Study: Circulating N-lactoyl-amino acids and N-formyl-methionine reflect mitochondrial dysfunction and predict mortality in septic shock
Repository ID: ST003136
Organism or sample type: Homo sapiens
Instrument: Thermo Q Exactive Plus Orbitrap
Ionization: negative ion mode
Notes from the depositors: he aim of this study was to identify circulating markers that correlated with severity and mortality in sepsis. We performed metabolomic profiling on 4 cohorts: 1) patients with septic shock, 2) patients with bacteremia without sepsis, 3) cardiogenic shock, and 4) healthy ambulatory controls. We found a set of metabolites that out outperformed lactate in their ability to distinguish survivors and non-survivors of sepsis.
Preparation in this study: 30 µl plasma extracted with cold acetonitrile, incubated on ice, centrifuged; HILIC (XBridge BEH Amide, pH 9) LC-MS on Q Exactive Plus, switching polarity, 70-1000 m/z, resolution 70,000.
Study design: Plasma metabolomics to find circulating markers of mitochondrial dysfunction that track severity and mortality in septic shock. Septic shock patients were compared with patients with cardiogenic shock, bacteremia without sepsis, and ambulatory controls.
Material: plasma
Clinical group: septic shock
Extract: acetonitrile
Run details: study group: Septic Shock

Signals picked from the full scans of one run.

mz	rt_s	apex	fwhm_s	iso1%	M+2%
78.919	122	1.7e6	4	-	-
299.046	125	1.5e7	20	11	4
78.919	126	1.2e7	6	-	-
378.972	126	4.9e6	12	11	104
127.040	126	4.5e6	17	7	-
142.917	126	1.6e6	13	-	-
140.919	126	1.6e6	14	-	-
80.917	128	2.2e7	6	-	-
78.919	129	1.9e7	4	-	-
180.842	130	2.7e6	14	-	-
178.844	131	2.8e6	14	-	-
80.917	132	2.7e7	5	-	-
78.919	132	2.3e7	10	-	-
211.073	132	1.2e7	12	11	1
230.978	132	2.5e6	11	8	100
80.917	135	2.6e7	10	-	-
151.051	135	2.1e7	13	8	-
101.025	136	3.8e6	8	5	-
107.051	137	1.7e6	12	-	-
165.042	141	5.8e6	13	-	-
199.109	141	2.3e6	11	10	-
554.347	141	2.1e6	24	30	-
267.124	141	1.6e6	18	15	-
131.071	151	5.1e6	20	6	-
113.025	152	3.8e6	21	6	3
115.040	153	4.3e7	11	5	1
165.042	153	2.5e7	9	6	1
204.067	153	5.3e6	12	11	-
175.098	153	2.9e6	7	9	-
87.009	153	2.6e6	4	-	-
143.083	153	2.5e6	9	8	30
94.981	154	8.7e6	12	-	-
90.019	154	6.4e6	4	-	-
172.958	154	3.9e6	11	-	-
116.929	154	3.6e6	18	-	-
119.017	154	2.6e6	11	4	4
103.015	154	2.1e6	10	-	-
84.009	154	2.0e6	8	-	-
157.087	154	1.9e6	12	9	-
488.125	157	2.7e7	12	23	3
330.092	157	5.6e6	12	17	5
233.039	157	4.1e6	12	13	5
448.307	157	3.0e6	12	28	5
117.056	158	3.2e7	5	-	-
197.068	158	1.5e7	12	7	1
149.028	158	3.4e6	14	5	-
331.176	158	1.5e6	12	18	-
87.009	159	1.1e8	10	3	1
90.019	159	6.7e7	10	-	-
137.036	159	1.1e7	10	6	1
210.044	163	1.8e6	10	7	-
117.056	164	4.2e7	20	6	1
221.067	164	2.8e6	14	8	-
161.046	164	2.5e6	14	7	-
167.035	165	1.3e7	11	9	1
121.029	165	4.8e6	11	8	-
99.009	165	3.7e6	7	5	-
140.047	165	3.5e6	10	5	-
133.051	167	4.3e6	24	6	-
196.048	167	3.1e6	10	8	-
184.036	167	1.8e6	12	6	-
640.158	177	1.6e6	10	34	8
336.070	177	1.5e6	19	12	-
151.026	178	5.5e8	12	6	-
303.060	178	8.9e7	12	11	1
246.044	178	1.8e7	11	8	4
152.023	178	8.1e6	12	6	-
319.068	178	7.7e6	15	13	2
325.042	178	4.7e6	14	10	-
398.078	178	3.3e6	11	14	4
145.025	178	2.4e6	19	6	-
330.084	178	2.2e6	12	16	-
267.074	178	1.8e6	12	12	-
304.056	179	1.5e6	12	-	-
147.066	179	1.4e6	8	-	-
297.059	182	1.8e6	17	-	-
131.071	184	2.6e6	25	8	-
147.066	184	1.9e6	23	-	-
141.017	188	3.5e6	86	6	-
208.985	188	1.7e6	5	-	-
187.003	191	8.5e6	8	5	33
135.031	192	9.5e6	8	6	-
243.062	192	2.1e6	9	8	-
178.051	194	2.7e7	9	10	-
279.039	194	2.2e7	8	9	33
177.023	194	8.0e6	13	6	5
134.895	194	4.4e6	19	-	-
238.049	194	3.0e6	8	7	29
170.997	194	2.7e6	13	4	19
188.035	194	2.6e6	8	10	-
136.892	194	1.4e6	19	15	-
113.049	195	2.2e6	10	5	-
112.052	196	2.1e8	10	4	-
148.028	197	2.6e7	6	5	39
283.069	199	2.6e7	8	10	1
92.928	199	7.6e6	12	-	-
94.925	199	5.5e6	21	-	-
319.045	199	5.0e6	8	10	30
96.970	199	1.7e6	9	-	-
181.000	199	1.6e6	14	8	-
